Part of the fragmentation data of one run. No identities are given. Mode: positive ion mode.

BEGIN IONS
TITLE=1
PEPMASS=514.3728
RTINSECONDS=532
431.3052 100
257.0980 77
311.2905 37
201.1663 34
413.2963 32
432.3148 30
259.2057 25
205.1033 21
511.3439 19
496.4045 18
258.1009 16
262.1224 15
362.3451 15
401.3423 14
512.3515 14
332.1531 14
408.3664 14
211.1512 14
236.1947 14
306.1685 14
438.3565 13
481.2988 13
END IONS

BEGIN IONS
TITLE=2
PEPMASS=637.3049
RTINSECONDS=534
637.3062 100
199.9660 54
332.2921 33
310.3080 23
449.1486 17
581.2424 16
311.3141 8
324.3253 8
635.4149 7
326.1095 7
200.9661 7
450.1485 6
201.9628 5
211.0987 4
393.0814 4
242.2457 4
325.3283 4
583.2394 3
635.2888 3
243.2525 3
369.1766 3
283.1074 3
END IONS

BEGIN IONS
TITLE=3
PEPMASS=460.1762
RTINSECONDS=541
237.1273 100
404.1133 50
189.1280 39
405.1165 15
238.1304 15
460.1736 12
190.1307 4
406.1161 4
348.0542 3
381.3515 3
END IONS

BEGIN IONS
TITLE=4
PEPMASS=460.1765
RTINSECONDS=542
237.1280 100
404.1137 35
189.1295 29
238.1306 20
460.1783 18
405.1161 11
190.1287 9
300.0523 8
279.1707 4
231.1349 4
223.1146 4
406.1246 3
187.1445 3
END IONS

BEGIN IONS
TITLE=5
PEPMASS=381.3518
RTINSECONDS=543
324.1404 100
379.2992 50
268.0788 40
325.1432 36
173.1345 24
213.1616 24
185.1323 19
187.1544 18
191.1748 17
227.1844 15
201.1684 12
245.2402 12
320.3239 12
262.1723 12
174.1325 11
326.1411 11
210.1845 11
256.2630 11
219.2109 10
338.3314 10
199.1454 10
205.1890 9
END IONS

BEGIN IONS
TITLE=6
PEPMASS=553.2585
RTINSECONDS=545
551.3517 100
260.2356 65
297.2222 62
245.2261 57
386.2704 57
206.1005 55
279.2130 54
263.2402 49
371.1308 32
253.1979 28
225.1213 23
439.2295 22
189.1667 21
227.1392 21
550.3578 21
210.0691 21
312.2989 20
197.1366 19
387.2819 19
550.3888 18
388.2711 18
355.0750 18
END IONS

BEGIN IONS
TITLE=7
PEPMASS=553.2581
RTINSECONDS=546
386.2737 100
260.2371 90
387.2852 49
263.2325 47
245.2247 47
297.2254 47
553.2535 42
221.0471 40
551.3489 37
308.2975 34
185.1381 31
217.1609 30
261.2446 26
550.3825 26
551.3020 26
250.2226 25
199.9697 24
311.2901 24
268.3012 24
312.2958 22
491.3773 22
234.1161 21
END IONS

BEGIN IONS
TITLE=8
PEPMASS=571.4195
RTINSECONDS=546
571.4161 100
313.2895 2
259.1679 2
368.1492 2
188.1192 2
312.3002 2
334.3191 2
191.1422 2
417.2075 2
543.2609 2
277.2122 2
445.1932 2
189.0647 2
193.0861 2
209.1011 2
238.2595 2
244.0515 2
202.0779 2
568.2808 2
244.1088 2
199.1518 2
203.1060 2
END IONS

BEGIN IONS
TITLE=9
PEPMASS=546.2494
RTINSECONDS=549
231.1748 100
546.2457 30
490.1857 20
232.1763 16
175.1113 11
191.1486 5
396.1434 5
323.2022 4
491.1949 4
533.3394 4
293.1786 3
END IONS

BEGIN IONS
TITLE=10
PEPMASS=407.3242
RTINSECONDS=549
251.1777 100
405.3228 65
250.1704 61
235.1501 60
199.1494 45
197.1346 40
236.1564 36
179.1057 35
256.2651 31
338.3438 31
249.1656 29
350.2912 28
180.1082 28
220.1246 27
266.1618 27
283.1961 26
211.1495 26
375.3193 25
265.2047 25
183.1148 24
185.1340 24
279.2132 24
END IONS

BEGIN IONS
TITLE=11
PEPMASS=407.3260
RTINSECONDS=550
251.1785 100
405.3189 81
179.1103 59
235.1494 51
209.1347 49
250.1706 47
279.2160 41
407.3262 41
203.1751 33
263.1698 30
249.1687 29
183.1187 28
187.1493 28
350.2902 28
237.1616 27
264.1845 26
380.3006 26
223.1465 25
221.1288 25
281.1885 24
269.2293 23
207.1196 23
END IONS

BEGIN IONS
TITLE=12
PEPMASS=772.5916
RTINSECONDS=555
300.2891 100
292.2636 84
184.0736 73
275.2377 57
574.5169 54
257.2265 36
274.2522 31
364.3550 24
405.3170 22
282.2794 21
575.5226 20
556.5068 20
592.5247 20
280.2645 19
293.2673 18
407.3300 15
310.2710 15
245.2284 15
247.2426 13
301.2946 13
593.5273 13
276.2415 12
END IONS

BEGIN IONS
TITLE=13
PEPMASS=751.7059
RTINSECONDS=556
388.3566 100
386.3390 84
364.3562 48
389.3605 32
387.3427 22
415.3593 16
365.3585 15
259.2097 6
391.3007 5
416.3579 4
390.3671 4
271.2398 3
END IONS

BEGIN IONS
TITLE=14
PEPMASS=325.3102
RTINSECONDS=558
284.2992 100
212.1940 40
265.0572 38
169.9864 34
226.2112 31
257.2450 30
185.1297 27
255.1092 22
323.2691 16
END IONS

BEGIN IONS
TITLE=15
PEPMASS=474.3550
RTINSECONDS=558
308.2943 100
474.3541 69
362.2306 36
364.3568 27
309.2946 12
189.0931 8
245.2279 7
247.2414 6
215.1763 6
208.1155 6
191.0764 6
360.2124 6
180.1248 6
454.2154 5
250.2423 5
187.1101 5
221.2227 5
457.3712 5
236.1479 5
270.2726 5
205.0829 5
289.1781 5
END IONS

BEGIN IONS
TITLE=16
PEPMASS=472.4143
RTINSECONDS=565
472.4131 100
352.3500 48
381.3181 36
306.2161 27
470.3507 23
234.1241 23
191.1018 22
225.1806 21
374.2808 20
187.1505 19
211.0961 19
436.3736 19
216.1149 19
229.1196 19
397.3220 18
260.2434 17
372.2358 17
177.1650 17
203.0770 17
270.1909 17
305.1473 17
231.0264 16
END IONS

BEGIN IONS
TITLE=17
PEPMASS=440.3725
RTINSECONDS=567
280.1693 100
358.2160 86
362.2456 56
281.1704 31
317.3194 28
345.3181 26
423.3216 24
215.1804 21
438.4133 20
177.1668 20
359.2187 19
257.2258 16
346.3181 14
312.3278 14
318.3211 14
203.1822 12
277.2862 12
191.1826 11
173.0980 11
438.3757 11
275.2393 10
245.2243 10
END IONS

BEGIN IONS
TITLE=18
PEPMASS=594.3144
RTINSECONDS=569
594.3149 100
244.1121 2
245.1179 1
246.1278 1
363.1726 1
362.1988 1
296.2621 1
230.1011 1
364.1734 1
319.2187 1
210.0823 1
362.3412 1
END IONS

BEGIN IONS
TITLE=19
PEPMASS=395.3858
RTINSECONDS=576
393.3055 100
392.2903 95
345.3524 90
199.1496 82
393.2117 61
296.3331 61
219.2128 49
255.2187 49
393.3634 39
187.0930 38
310.2173 37
354.3735 32
178.1681 29
316.1945 29
343.3440 29
249.1671 29
237.1573 28
395.3821 28
190.1862 27
183.1136 27
199.9755 27
241.1573 26
END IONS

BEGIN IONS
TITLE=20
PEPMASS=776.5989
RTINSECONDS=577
758.5923 100
759.5947 52
184.0737 51
496.3604 18
498.3799 17
774.5091 13
760.6024 12
199.9679 6
236.1503 4
497.3666 4
480.3673 4
185.0771 4
761.5966 4
END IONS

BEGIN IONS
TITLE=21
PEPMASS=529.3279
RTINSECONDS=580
362.3415 100
363.3451 23
280.2621 12
263.2347 6
245.2262 5
264.2345 5
527.4318 4
252.2341 3
END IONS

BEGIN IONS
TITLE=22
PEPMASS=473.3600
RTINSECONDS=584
473.3596 100
401.3037 96
402.3060 25
279.9002 6
455.3443 5
246.9215 5
191.0701 5
456.3507 4
284.2945 3
281.9053 3
END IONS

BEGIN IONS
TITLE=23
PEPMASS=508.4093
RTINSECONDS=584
413.3411 100
441.3358 84
181.0533 64
373.2347 58
209.0823 51
442.3432 43
191.0720 36
395.3236 33
506.3661 33
490.4283 31
291.2939 30
227.1093 28
374.2376 28
217.1189 28
227.1445 27
325.2277 27
177.0594 25
229.1188 23
223.0980 22
414.3369 22
459.3367 22
195.0669 21
END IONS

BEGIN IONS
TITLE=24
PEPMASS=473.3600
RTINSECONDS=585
401.3029 100
473.3599 83
402.3064 20
455.3467 10
281.8962 4
205.0827 3
END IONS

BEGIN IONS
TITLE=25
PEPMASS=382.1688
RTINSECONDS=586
199.9663 100
200.9701 13
201.9622 11
166.9887 4
END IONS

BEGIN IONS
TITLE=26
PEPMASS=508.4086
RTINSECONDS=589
441.3380 100
181.0497 70
413.3441 62
473.3622 52
414.3486 51
490.4446 45
209.0803 41
311.2923 35
231.1758 32
506.3807 31
442.3423 28
257.2252 27
273.1479 26
191.0714 25
217.1222 25
423.3204 24
424.3223 23
373.2316 23
293.1702 22
506.4569 21
199.0644 21
207.0643 21
END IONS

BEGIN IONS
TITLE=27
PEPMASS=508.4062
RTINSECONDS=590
413.3439 100
441.3325 69
181.0497 50
395.3299 46
506.3553 44
179.0772 33
423.3302 33
473.3847 33
193.1065 30
191.1165 27
392.3895 26
195.1021 26
414.3323 26
209.0809 25
256.2111 24
406.3094 23
189.1251 23
506.4769 22
193.0860 21
347.3398 21
219.1324 21
229.1557 21
END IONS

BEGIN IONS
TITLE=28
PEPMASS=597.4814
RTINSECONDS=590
264.1234 100
192.1385 22
282.1322 21
595.4520 20
262.1075 18
236.1284 15
190.1247 11
265.1246 11
387.2163 10
594.3126 8
220.0973 7
595.3134 7
595.3691 6
433.1943 6
401.2336 5
263.1062 5
245.1154 4
218.1178 4
425.3398 4
315.1993 4
488.3002 4
362.3422 4
END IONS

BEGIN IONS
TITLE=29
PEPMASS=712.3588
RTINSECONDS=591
712.3584 100
399.2654 31
244.1124 8
360.1797 5
264.2696 4
710.3711 4
356.1158 4
368.2199 4
364.1661 4
481.2301 4
400.2723 4
337.2693 3
518.4933 3
480.2322 3
245.1177 3
361.1797 3
350.1563 3
262.2461 3
383.2307 3
575.5024 3
256.0790 2
709.6035 2
END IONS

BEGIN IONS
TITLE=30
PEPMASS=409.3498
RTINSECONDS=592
409.3502 100
407.3182 61
406.3138 39
255.0380 16
299.2410 15
261.2504 14
359.3692 14
392.3731 14
242.2012 14
179.1396 13
222.1358 13
381.3224 13
286.0361 13
394.3471 12
378.2811 12
177.1645 12
378.3607 12
325.2466 12
277.2835 12
381.3621 11
303.2999 11
189.1310 11
END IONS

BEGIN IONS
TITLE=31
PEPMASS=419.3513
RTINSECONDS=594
419.3456 100
417.3903 19
369.3473 17
416.3806 13
205.1939 13
253.1938 12
417.2373 11
211.1454 11
195.1216 10
372.3748 10
417.3287 10
169.0983 9
231.2147 8
194.1995 8
259.2451 8
235.1195 8
255.2749 8
273.2559 7
325.0800 7
309.2268 7
373.3199 7
351.3429 7
END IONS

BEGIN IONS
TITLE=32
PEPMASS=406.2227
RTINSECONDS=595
406.2232 100
167.9951 25
389.3416 19
371.3282 10
168.9997 9
263.2077 6
390.3498 5
250.1687 5
195.1370 5
169.9892 5
404.4002 5
242.1955 5
287.2774 4
293.2835 4
179.1043 4
168.0320 4
219.2106 4
329.3237 4
224.1586 4
403.4027 4
296.2458 4
403.3832 4
END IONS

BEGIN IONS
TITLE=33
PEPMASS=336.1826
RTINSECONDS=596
256.2632 100
167.9938 23
168.9967 7
257.2673 5
333.2443 4
214.2194 4
304.1867 3
250.1563 3
END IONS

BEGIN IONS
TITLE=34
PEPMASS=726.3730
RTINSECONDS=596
726.3738 100
244.1114 8
360.1733 6
364.1697 5
480.2304 4
494.2484 3
610.3088 3
495.2555 3
449.1522 3
290.1371 2
257.1285 2
336.1416 2
724.3949 2
223.1099 2
722.5493 2
378.1844 2
245.1167 2
413.2566 2
221.1302 2
221.0482 2
696.3632 2
723.5024 2
END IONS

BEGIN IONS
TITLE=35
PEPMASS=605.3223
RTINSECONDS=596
181.0449 100
213.0168 53
170.9694 46
194.9271 36
396.1395 20
182.0480 19
308.2910 17
313.2733 17
603.4634 17
259.2134 15
602.4338 14
603.4943 13
301.2307 12
255.2099 11
193.1195 11
435.1981 10
398.1561 10
355.1131 10
219.1733 10
275.2067 10
305.2297 9
299.1960 9
END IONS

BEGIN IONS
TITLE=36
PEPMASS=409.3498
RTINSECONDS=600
409.3535 100
348.3262 57
359.3621 47
378.3352 40
407.4149 38
294.3159 28
322.3058 28
243.1029 28
350.3422 28
199.1528 24
282.3137 24
367.3408 24
364.3576 20
243.2085 20
360.3340 19
191.1753 19
211.1502 18
317.3155 18
357.3445 16
189.1280 16
393.3513 15
244.2159 15
END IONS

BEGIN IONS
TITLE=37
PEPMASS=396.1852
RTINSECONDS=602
199.9662 100
394.3460 70
201.9638 8
166.9865 7
200.9692 6
165.9775 5
268.1799 4
END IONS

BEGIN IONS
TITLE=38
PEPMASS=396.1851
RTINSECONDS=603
199.9664 100
394.3487 29
200.9682 10
201.9628 9
166.9858 5
END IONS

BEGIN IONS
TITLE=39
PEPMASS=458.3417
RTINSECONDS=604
220.1131 100
375.2479 27
458.3482 20
376.2506 15
314.2811 10
221.1165 8
407.3704 8
255.2069 7
456.4602 7
205.1249 7
203.0956 6
217.1248 6
243.2092 6
409.3818 5
243.1198 5
455.3362 5
399.3543 5
261.1635 5
442.3545 4
210.0815 4
220.1637 4
219.1093 4
END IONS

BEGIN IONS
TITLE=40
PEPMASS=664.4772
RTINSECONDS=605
664.4781 100
552.3519 45
227.1994 27
553.3547 25
295.2100 23
440.2253 20
492.3363 20
479.2310 18
662.4985 15
351.1175 11
334.2015 11
262.1408 11
380.2090 9
535.2046 9
353.0911 8
290.2146 7
557.2746 7
458.1526 7
431.1410 6
493.3381 6
604.4546 6
536.2156 6
END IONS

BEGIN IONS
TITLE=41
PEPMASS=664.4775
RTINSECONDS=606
664.4788 100
552.3534 63
662.4974 28
257.2264 23
303.2337 20
492.3307 19
583.2938 19
380.2118 18
353.0925 17
508.3646 16
553.3610 16
253.1962 15
227.2013 15
558.2783 14
295.2050 12
661.5380 11
440.2359 11
479.2353 11
228.2048 11
496.2542 10
351.1211 10
431.1319 10
END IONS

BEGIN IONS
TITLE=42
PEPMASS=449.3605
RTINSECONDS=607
449.3625 100
447.3628 86
446.4444 14
337.2357 10
353.2858 9
339.2066 9
200.1504 8
397.3860 8
189.1637 7
447.4623 7
379.2453 7
431.4293 7
327.3018 7
288.0637 7
225.0442 7
247.1391 7
387.3634 6
203.1890 6
328.2749 6
283.3423 6
447.4128 6
197.1299 6
END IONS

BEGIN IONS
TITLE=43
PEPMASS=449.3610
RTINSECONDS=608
447.3661 100
449.3650 68
446.4571 16
446.3396 11
175.1441 11
235.2399 10
289.2918 10
245.2342 10
258.2237 10
191.1356 9
185.1317 8
219.2067 8
196.0998 8
337.2272 8
344.2371 8
269.2300 7
318.3149 7
195.1198 7
205.1021 7
352.2638 7
215.1798 7
282.2401 7
END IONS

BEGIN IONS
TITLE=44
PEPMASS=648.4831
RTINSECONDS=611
378.2274 100
286.1423 78
406.2230 44
304.1567 40
245.1178 35
322.1657 31
360.2155 30
190.1240 27
490.3493 19
434.2873 17
226.1236 16
287.1519 15
462.2905 15
407.2268 15
379.2324 15
193.1195 13
337.2306 11
217.1255 11
333.2326 11
258.1480 11
645.4474 10
350.1645 10
END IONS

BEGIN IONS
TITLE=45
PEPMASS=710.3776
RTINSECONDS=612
710.3779 100
424.2704 4
266.1412 3
708.5222 2
244.1117 2
288.9881 2
595.3979 2
278.1393 2
707.5279 2
322.1269 2
312.1412 1
594.4039 1
708.5738 1
192.0651 1
706.5253 1
246.1463 1
549.4017 1
230.1170 1
707.4602 1
197.1370 1
360.3316 1
480.3254 1
END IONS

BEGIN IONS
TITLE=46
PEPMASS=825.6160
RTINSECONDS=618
334.1649 100
352.1772 52
306.1684 25
353.1848 23
288.1550 20
332.1448 19
480.3363 18
350.1598 17
316.1611 14
335.1685 14
307.1770 10
295.1156 9
304.1595 9
464.2962 8
610.4634 8
277.1068 7
346.2513 6
351.1705 6
352.2342 6
768.5166 5
481.3452 5
276.2189 5
END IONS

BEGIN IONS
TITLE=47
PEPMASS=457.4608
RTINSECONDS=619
350.3778 100
432.4260 74
455.3532 60
457.4606 59
454.4420 54
189.1069 48
263.2689 41
403.4258 40
442.4044 40
167.0532 37
193.0896 37
189.0682 33
401.3540 33
415.4808 33
178.1456 31
204.0896 31
222.1842 30
241.1914 28
197.1380 27
358.1292 27
292.2982 26
219.2046 23
END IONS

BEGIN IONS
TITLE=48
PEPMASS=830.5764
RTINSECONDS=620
830.5746 100
770.5474 15
352.1759 10
771.5586 10
334.1655 8
828.5614 8
828.4076 6
297.1289 6
650.5601 5
353.1735 5
827.4167 4
652.5706 3
307.1685 3
295.1210 3
658.4233 3
354.1823 3
251.1333 3
288.1726 3
316.1539 2
311.1054 2
357.1647 2
651.5745 2
END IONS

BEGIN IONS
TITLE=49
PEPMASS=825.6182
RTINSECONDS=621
334.1659 100
352.1768 63
335.1676 22
306.1691 19
288.1579 13
353.1758 11
270.1483 9
332.1510 7
307.1724 5
260.1595 5
316.1522 4
350.1625 3
480.3238 3
481.3386 3
464.2970 3
END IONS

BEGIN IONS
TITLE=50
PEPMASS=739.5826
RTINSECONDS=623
308.1493 100
599.5076 25
290.1408 20
309.1558 19
306.1317 15
262.1452 13
600.5035 12
721.5743 11
244.1282 10
288.1231 10
280.1610 9
720.5645 9
272.1297 8
255.2110 8
327.2309 8
720.6085 6
251.0983 6
573.4940 6
234.1528 6
326.1637 5
213.0760 5
411.3622 5
END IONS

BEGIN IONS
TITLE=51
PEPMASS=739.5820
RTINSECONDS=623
308.1497 100
309.1531 17
290.1415 16
244.1329 11
599.5054 11
262.1446 9
306.1361 9
280.1562 9
720.5881 5
234.1502 4
600.5012 4
251.0892 4
326.1634 3
288.1240 3
216.1377 3
291.1409 3
289.1308 3
721.5871 3
END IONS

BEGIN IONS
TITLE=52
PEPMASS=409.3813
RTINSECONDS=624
256.2643 100
326.3364 87
173.1330 82
368.3875 79
271.2410 71
322.2527 58
183.1155 51
216.1853 46
201.1708 45
229.1945 44
215.1929 43
384.3571 41
313.2907 39
175.1084 38
189.1633 37
243.2054 36
369.3970 36
311.0800 35
267.2063 35
336.2756 33
227.1893 30
323.2487 30
END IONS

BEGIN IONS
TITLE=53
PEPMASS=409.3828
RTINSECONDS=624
256.2632 100
326.3416 97
384.3678 51
203.1814 44
368.3829 44
229.1959 43
231.2117 38
259.2422 38
199.1521 30
217.1940 27
203.2074 26
245.2250 24
230.2000 22
187.1475 22
251.1788 20
284.2953 20
242.2483 20
351.3048 20
189.1624 19
394.3431 19
257.2316 18
218.1938 17
END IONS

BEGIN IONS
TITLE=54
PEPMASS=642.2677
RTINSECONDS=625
308.2953 100
213.0747 60
211.0608 55
475.2798 29
309.2963 28
212.0622 24
193.0529 15
640.4186 13
195.0708 11
175.0372 10
476.2879 10
332.9652 9
229.0672 8
215.0453 8
277.1835 7
575.4915 7
191.1435 7
622.4894 7
639.5066 7
245.2236 7
199.1366 6
225.0830 6
END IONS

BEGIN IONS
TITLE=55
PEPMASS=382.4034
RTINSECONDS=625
382.4083 100
326.3411 18
380.3957 15
298.3123 9
271.1959 7
199.1766 6
271.2755 5
324.3560 4
380.3577 3
239.1768 3
327.3517 3
END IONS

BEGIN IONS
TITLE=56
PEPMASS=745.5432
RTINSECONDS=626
745.5394 100
251.0908 54
684.5172 36
743.4055 21
685.5251 18
742.4052 18
743.5306 18
253.1051 18
742.5234 17
252.0945 12
308.1489 12
632.4064 10
572.3869 8
309.1543 7
323.2215 7
272.1148 6
313.1239 6
311.1148 6
277.2198 5
489.3223 5
269.1042 5
279.2345 4
END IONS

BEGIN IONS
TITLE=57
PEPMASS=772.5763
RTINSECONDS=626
758.5957 100
184.0738 86
215.1616 59
770.5724 57
769.5421 52
770.4083 37
185.0792 36
626.4482 34
273.2131 34
235.1588 32
627.4706 31
233.1739 30
292.2235 30
629.5405 29
768.4885 27
362.3487 26
439.3590 26
233.2278 25
289.2043 25
513.4888 25
464.2660 25
459.3534 25
END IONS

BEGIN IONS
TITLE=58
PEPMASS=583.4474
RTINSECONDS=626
191.0106 100
247.0714 55
192.0142 30
245.2211 24
282.2790 22
362.3426 19
393.4031 18
201.0891 17
310.3172 17
581.3694 16
303.1281 16
192.0444 16
285.2156 15
221.1907 15
248.0744 15
275.0974 15
249.1102 14
213.1033 14
441.4470 14
486.4462 14
259.1366 13
176.1008 13
END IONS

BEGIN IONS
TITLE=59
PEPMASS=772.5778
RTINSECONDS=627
184.0745 100
769.6036 59
215.1608 44
233.1742 40
313.2750 40
770.5942 37
625.4664 36
758.5982 33
339.0984 29
515.5192 29
291.2198 28
338.2754 26
424.3203 26
253.1924 25
753.5890 24
229.1543 24
192.1546 23
219.1681 23
251.1454 23
400.4131 23
292.2225 21
751.5945 21
END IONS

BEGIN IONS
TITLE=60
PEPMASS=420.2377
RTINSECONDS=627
420.2395 100
338.3499 24
167.9920 22
284.2901 15
336.2720 14
337.2687 12
418.4056 12
252.2137 10
322.2524 10
334.2565 10
417.2035 9
196.1140 9
340.3586 9
255.1351 9
247.2478 8
268.1536 7
238.1655 7
296.2068 7
306.2221 7
373.3784 6
233.2177 6
402.2372 6
END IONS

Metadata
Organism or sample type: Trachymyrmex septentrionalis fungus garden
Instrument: maXis
Method: C18 reversed phase, ESI, maXis Q-TOF
Extract: dichloromethane/methanol
Material: fungus garden
Study: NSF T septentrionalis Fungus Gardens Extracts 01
